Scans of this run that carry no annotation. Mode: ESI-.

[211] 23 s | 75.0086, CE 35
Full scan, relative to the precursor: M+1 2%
strong (>30%): 75.0085
medium (5-30%): 59.2514

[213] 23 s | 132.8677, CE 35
strong (>30%): 132.8676
medium (5-30%): 54.9133 57.8648 61.6378 78.2325 100.4298 110.0786

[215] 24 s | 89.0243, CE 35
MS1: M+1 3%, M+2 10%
strong (>30%): 89.0243
medium (5-30%): 80.0317 84.0789 89.0266

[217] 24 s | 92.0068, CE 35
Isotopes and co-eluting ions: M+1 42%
strong (>30%): 51.6619 62.7370 63.6822

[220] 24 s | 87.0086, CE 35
strong (>30%): 51.4717 51.6959 51.8460 68.6364 68.9162

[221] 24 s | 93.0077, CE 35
strong (>30%): 51.1395 52.0671

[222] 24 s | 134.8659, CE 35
strong (>30%): 89.0241 134.8650
medium (5-30%): 62.0693 84.0541

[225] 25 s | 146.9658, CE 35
strong (>30%): 61.9881

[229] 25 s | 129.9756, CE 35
strong (>30%): 61.9881
weak (<5%): 88.0402 98.9242 109.9504

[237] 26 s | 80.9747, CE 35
strong (>30%): 50.4006 53.4807 59.7382 65.5894

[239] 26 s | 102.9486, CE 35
strong (>30%): 69.2010 74.8768

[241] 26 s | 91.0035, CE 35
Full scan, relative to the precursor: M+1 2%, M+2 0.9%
strong (>30%): 52.8237 77.5726 86.9763

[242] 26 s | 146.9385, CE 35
strong (>30%): 61.9881

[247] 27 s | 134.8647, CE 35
strong (>30%): 89.0239 134.8652
medium (5-30%): 63.0586 74.9385 127.9699

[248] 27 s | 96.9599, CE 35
strong (>30%): 78.9588 79.9571 96.9598
weak (<5%): 53.4815 65.4066 67.6555 77.3849 90.4059

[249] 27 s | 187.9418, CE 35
strong (>30%): 61.9881 141.8678
medium (5-30%): 79.0796 159.8782

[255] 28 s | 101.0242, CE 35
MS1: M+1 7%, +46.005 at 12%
strong (>30%): 54.1819 55.6111 58.5700 62.4157 73.8313 95.3393 96.0377

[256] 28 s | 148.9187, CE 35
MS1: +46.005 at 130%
strong (>30%): 55.9769 59.9471 61.9880 86.0990 108.1028 137.8951

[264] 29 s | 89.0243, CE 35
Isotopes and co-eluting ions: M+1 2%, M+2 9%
strong (>30%): 89.0240
medium (5-30%): 54.0440 56.3639 61.6671 62.1558 65.4915 76.2518 84.5330 85.6943

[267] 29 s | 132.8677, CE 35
strong (>30%): 132.8677
medium (5-30%): 62.0852 84.1166 111.8431

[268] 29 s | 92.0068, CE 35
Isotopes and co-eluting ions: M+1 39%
strong (>30%): 51.5109 64.5222 70.2267 71.9185 72.3801

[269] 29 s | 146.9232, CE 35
strong (>30%): 61.9881

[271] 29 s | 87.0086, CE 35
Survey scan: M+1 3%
strong (>30%): 54.2512 55.8152 64.2620 65.6230

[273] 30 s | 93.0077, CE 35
strong (>30%): 54.2331 63.2155 69.1066 71.4453 71.7419 73.6407 77.7728 83.6477 86.1586 86.3755 88.5203 90.9701

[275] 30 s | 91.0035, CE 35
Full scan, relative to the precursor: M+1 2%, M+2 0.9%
strong (>30%): 83.5395

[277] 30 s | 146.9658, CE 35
strong (>30%): 61.9881

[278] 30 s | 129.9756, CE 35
strong (>30%): 61.9881
weak (<5%): 51.7342 52.1960 52.5796 57.6298 69.9362 73.7574 104.5321

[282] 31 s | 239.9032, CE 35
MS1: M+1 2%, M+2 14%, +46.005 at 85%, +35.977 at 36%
strong (>30%): 56.0896 68.6406 79.6313 89.0431 96.9702 101.5804 107.6806 131.1981 140.3446 150.2519 173.5431 181.7243

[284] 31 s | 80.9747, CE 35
strong (>30%): 59.0138 69.1007 72.2666

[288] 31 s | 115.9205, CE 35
strong (>30%): 91.6027 99.9253 115.9203
medium (5-30%): 50.8839 55.9714 58.8462 98.2863

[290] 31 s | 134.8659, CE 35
strong (>30%): 89.0240 104.8475 134.8651

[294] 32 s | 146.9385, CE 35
strong (>30%): 61.9881

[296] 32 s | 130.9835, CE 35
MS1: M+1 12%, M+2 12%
strong (>30%): 61.9879 74.9935 100.9332 102.9882
medium (5-30%): 99.0834

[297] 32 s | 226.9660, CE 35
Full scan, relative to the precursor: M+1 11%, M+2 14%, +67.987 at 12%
strong (>30%): 102.9884 130.9833 158.9782
medium (5-30%): 86.9935 114.9883
weak (<5%): 70.9985 93.9087

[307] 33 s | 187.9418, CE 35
strong (>30%): 61.9880 64.9592 93.1124 135.0819 150.0013 167.8384 184.7976

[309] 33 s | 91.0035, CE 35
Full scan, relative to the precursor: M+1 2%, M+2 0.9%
strong (>30%): 50.5501 52.1119 54.4060

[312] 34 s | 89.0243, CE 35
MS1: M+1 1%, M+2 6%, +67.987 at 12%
strong (>30%): 89.0241
medium (5-30%): 50.8837 52.9726 53.8129 55.2102 55.8049 60.2233 60.4068 61.1755 71.6836 76.2441 79.3683 79.6561 82.3949

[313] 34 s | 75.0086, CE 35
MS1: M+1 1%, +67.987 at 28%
strong (>30%): 75.0084
medium (5-30%): 55.5306 57.0135

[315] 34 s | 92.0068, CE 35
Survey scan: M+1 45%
strong (>30%): 54.6635 56.6144 68.0619 73.9611

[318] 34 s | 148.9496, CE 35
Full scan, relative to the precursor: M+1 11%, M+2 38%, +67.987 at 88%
strong (>30%): 58.6543 58.9126 60.4277 72.5681 73.0465 77.0542 85.3099 119.2872 126.1710

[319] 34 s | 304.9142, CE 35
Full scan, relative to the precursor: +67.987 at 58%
strong (>30%): 53.6869 57.8858 64.9749 76.8122 109.4850 140.1673 157.6926 173.5544
medium (5-30%): 52.1673 101.6204

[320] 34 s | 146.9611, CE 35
strong (>30%): 51.7561 55.4928 57.8545 58.9882 61.2452 61.9880 63.8792 67.6693 68.2634 88.6083 96.5905 99.1769 100.7214 107.3989

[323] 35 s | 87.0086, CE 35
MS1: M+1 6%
strong (>30%): 51.1184 52.3532 53.0460

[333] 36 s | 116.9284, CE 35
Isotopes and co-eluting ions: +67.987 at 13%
strong (>30%): 73.0290 99.9255 116.9280
medium (5-30%): 60.7519 73.8324 74.3297 77.6700 114.4337

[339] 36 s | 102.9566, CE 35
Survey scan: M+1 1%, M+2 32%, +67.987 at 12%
strong (>30%): 74.9616
medium (5-30%): 102.9563
weak (<5%): 57.8892 69.0357

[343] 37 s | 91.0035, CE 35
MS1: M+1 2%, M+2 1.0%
strong (>30%): 50.4873 58.0638 75.0967 85.4909 86.0499 86.6120

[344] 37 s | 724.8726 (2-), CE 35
strong (>30%): 92.9277 94.9248 266.8038 268.8007
medium (5-30%): 102.9563 150.8864 152.8833 208.8451 210.8422 212.8391 270.7977 272.7947 276.8332 278.8295 326.7595 336.7875 394.7468 452.7043 462.7345 504.6297 520.6923 588.6791

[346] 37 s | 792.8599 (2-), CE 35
strong (>30%): 92.9277 94.9248 266.8037 268.8008 326.7593 558.5939 560.5908
medium (5-30%): 150.8863 152.8833 208.8449 210.8419 270.7979 324.7625 328.7567 384.7177 440.6805 442.6767 444.6739 500.6353 502.6326 556.5982 676.5093

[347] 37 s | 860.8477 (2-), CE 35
strong (>30%): 92.9277 94.9247 268.8007
medium (5-30%): 96.9220 102.9564 150.8863 152.8831 173.5564 208.8447 210.8419 212.8383 266.8037 270.7979 272.7946 278.8290 326.7593 328.7566 444.6740 502.6332 558.5945 560.5899 562.5887

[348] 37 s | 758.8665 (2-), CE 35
strong (>30%): 92.9277 94.9248 268.8007 270.7977
medium (5-30%): 96.9216 102.9564 150.8862 152.8829 154.8805 173.5380 208.8445 210.8420 212.8398 266.8035 272.7943 278.8291 324.7633 326.7592 328.7561 500.6324 562.5872 1313.9154

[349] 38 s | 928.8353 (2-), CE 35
strong (>30%): 92.9277 94.9248
medium (5-30%): 96.9217 102.9563 104.9535 150.8862 152.8832 208.8449 210.8421 266.8040 268.8012 270.7982
weak (<5%): 56.9947 90.8174 97.7300 161.5007 186.2881 272.7957 348.5238 486.2820 502.6313 537.4595

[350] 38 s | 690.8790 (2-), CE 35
strong (>30%): 92.9277 94.9248 266.8038 268.8007 270.7976
medium (5-30%): 96.9217 150.8863 152.8833 208.8450 210.8420 212.8391 272.7946 324.7625 326.7591 328.7564 330.7547 444.6718 446.6718 502.6324 504.6293 506.6265 564.5848

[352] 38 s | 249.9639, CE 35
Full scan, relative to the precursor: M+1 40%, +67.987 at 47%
strong (>30%): 51.1513 58.3475 61.6590 65.7729 69.5232 71.1658 92.9276 160.0298 160.7847 173.5564 198.0999 220.3020

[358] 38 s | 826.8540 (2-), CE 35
strong (>30%): 92.9277 94.9248 266.8038 268.8006 270.7980
medium (5-30%): 96.9218 150.8862 152.8834 208.8450 210.8420 212.8394 272.7950 326.7596 328.7566 442.6775 446.6708 504.6298 560.5898 562.5884 564.5855 574.5685 576.5670

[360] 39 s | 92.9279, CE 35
strong (>30%): 92.9277

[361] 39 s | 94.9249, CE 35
strong (>30%): 94.9248

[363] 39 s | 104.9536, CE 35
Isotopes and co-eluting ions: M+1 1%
strong (>30%): 76.9586
medium (5-30%): 50.2700 53.3141 61.4562 61.5583 92.8741 97.7129 98.7321 104.9534

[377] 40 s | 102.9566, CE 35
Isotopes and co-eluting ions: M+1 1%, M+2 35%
strong (>30%): 74.9617
medium (5-30%): 63.4631 102.9561

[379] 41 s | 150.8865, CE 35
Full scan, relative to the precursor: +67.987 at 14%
strong (>30%): 92.9278

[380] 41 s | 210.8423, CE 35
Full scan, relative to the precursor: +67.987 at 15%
strong (>30%): 92.9278 94.9248

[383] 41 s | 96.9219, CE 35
strong (>30%): 78.9588
medium (5-30%): 96.9218

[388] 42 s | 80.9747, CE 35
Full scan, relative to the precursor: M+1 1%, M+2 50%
strong (>30%): 54.8059 57.7208 58.9595 76.5924 80.9744

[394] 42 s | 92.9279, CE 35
strong (>30%): 92.9277
weak (<5%): 51.9402

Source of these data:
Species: Vibrio cholerae
Mass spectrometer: Thermo Fusion Orbitrap
Strain: N16961 background
Material: bacterial cells
Method: rp neg
This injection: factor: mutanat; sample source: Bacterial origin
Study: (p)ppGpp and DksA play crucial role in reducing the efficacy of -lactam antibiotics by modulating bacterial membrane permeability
